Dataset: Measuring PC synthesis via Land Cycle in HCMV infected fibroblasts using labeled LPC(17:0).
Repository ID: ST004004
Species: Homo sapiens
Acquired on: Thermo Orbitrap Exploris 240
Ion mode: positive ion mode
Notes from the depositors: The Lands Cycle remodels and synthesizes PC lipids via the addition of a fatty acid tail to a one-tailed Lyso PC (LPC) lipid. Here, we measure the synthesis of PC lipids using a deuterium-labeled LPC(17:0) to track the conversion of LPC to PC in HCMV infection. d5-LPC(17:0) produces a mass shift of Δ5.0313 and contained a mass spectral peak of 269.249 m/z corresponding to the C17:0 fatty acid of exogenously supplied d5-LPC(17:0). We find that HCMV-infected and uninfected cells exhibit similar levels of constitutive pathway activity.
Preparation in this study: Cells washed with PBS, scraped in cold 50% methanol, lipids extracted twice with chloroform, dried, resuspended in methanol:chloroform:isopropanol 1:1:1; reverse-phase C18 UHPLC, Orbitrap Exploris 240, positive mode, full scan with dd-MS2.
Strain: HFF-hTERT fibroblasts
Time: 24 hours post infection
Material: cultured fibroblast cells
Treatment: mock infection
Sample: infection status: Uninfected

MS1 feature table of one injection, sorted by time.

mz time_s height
848.880 865 9.8e4
1281.052 871 3.5e5
1365.146 871 1.6e5
1286.008 871 1.1e5
866.869 873 3.8e5
787.731 873 3.2e5
369.352 873 2.6e5
782.775 873 2.1e5
852.853 873 8.0e4
813.746 874 9.5e4
892.884 874 1.9e5
808.791 874 1.4e5
1263.187 886 1.2e5
1331.250 912 2.8e5
1415.344 912 1.1e5
1336.205 912 7.4e4
760.585 924 9.6e4
1399.311 936 1.2e5
594.161 957 7.0e4
497.382 958 1.1e5
713.648 972 6.3e4
562.410 995 2.5e5
424.218 995 1.4e5
464.373 995 1.2e5
451.361 995 8.4e4
366.373 995 7.8e4
755.695 996 1.7e5
765.578 996 1.4e5
783.727 996 1.2e5
957.867 996 1.1e5
810.755 996 8.6e4
471.214 997 2.0e5
564.432 1002 1.5e5
507.365 1014 6.8e4
467.165 1014 1.2e5
520.436 1019 2.4e5
363.157 1019 1.2e5
472.217 1019 7.1e4
397.141 1019 6.9e4
517.220 1020 7.8e4
